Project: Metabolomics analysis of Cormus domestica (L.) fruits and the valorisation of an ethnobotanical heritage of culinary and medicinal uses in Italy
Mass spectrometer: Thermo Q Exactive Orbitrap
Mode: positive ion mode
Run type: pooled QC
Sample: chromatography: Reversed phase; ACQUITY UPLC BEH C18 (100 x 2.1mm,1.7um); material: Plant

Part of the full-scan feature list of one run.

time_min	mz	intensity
0.69	139.0025	1.6e7
0.69	175.0236	1.3e7
0.70	115.0389	1.6e7
0.70	162.0581	1.6e7
0.70	170.0810	1.1e7
0.73	85.0283	6.9e7
0.75	85.0283	6.7e7
0.76	231.0839	5.9e7
0.77	85.0283	6.8e7
0.77	145.0494	6.6e7
0.80	85.0283	6.3e7
0.82	85.0283	6.2e7
0.82	145.0494	6.0e7
0.82	115.0389	1.3e7
0.87	115.0389	1.1e7
0.91	115.0389	1.0e7
0.92	268.1039	1.1e7
0.92	85.0284	3.9e7
0.92	171.0263	3.6e7
0.94	145.0494	4.6e7
0.94	132.1018	3.4e7
0.96	132.1018	4.5e7
0.96	127.0389	6.8e7
0.96	145.0495	4.7e7
0.96	85.0283	4.7e7
1.00	127.0389	6.7e7
1.00	145.0495	4.8e7
1.01	113.0572	2.5e7
1.01	132.1018	4.4e7
1.03	189.0757	1.5e7
1.03	155.0827	1.4e7
1.03	73.0648	3.0e7
1.03	229.0682	2.0e7
1.04	132.1018	7.6e7
1.04	145.0495	4.1e7
1.05	132.1018	8.5e7
1.07	175.0277	1.0e7
1.09	85.0284	3.9e7
1.11	145.0494	4.1e7
1.12	131.0702	1.2e7
1.13	315.1049	2.1e7
1.18	85.0283	3.6e7
1.18	129.0545	2.1e7
1.18	169.0469	1.1e7
1.22	127.0389	5.3e7
1.23	145.0494	3.5e7
1.24	85.0283	3.3e7
1.25	85.0284	3.1e7
1.25	145.0494	3.5e7
1.27	85.0283	3.4e7
1.30	145.0494	3.7e7
1.30	275.1101	1.9e7
1.34	145.0494	3.5e7
1.35	131.0338	1.6e7
1.37	85.0283	2.8e7
1.42	85.0283	3.1e7
1.42	273.0581	1.7e7
1.42	122.0963	3.0e7
1.48	122.0963	4.4e7
1.49	85.0283	2.8e7
1.51	122.0963	6.0e7
1.52	127.0389	4.6e7
1.53	85.0283	2.9e7
1.55	122.0963	6.5e7
1.69	85.0283	2.7e7
1.71	145.0494	3.1e7
1.91	166.0862	3.0e7
1.93	120.0807	1.1e7
1.93	127.0389	4.1e7
1.93	145.0494	3.0e7
2.04	85.0284	2.1e7
2.15	145.0495	2.6e7
2.22	85.0283	2.1e7
2.30	145.0495	2.6e7
2.30	85.0284	2.2e7
2.39	85.0283	2.2e7
2.42	145.0495	2.6e7
2.48	185.0420	4.0e7
2.52	145.0495	2.4e7
2.67	145.0495	2.1e7
2.69	85.0284	1.7e7
2.74	163.0389	2.7e7
2.79	152.1069	1.0e7
2.82	163.0389	2.6e8
2.84	163.0389	2.7e8
2.84	353.0867	1.4e7
2.85	145.0495	2.1e7
2.92	195.0652	3.4e7
2.93	163.0388	3.9e8
2.93	355.1025	3.2e8
2.93	181.0494	1.9e7
2.93	135.0439	1.2e7
2.93	731.1794	1.4e7
2.94	377.0845	5.3e7
3.10	181.0835	1.7e7
3.17	209.0784	2.2e7
3.17	169.0859	1.8e7
3.19	205.0972	6.3e7
3.19	188.0706	3.2e7
3.31	155.1542	1.3e7
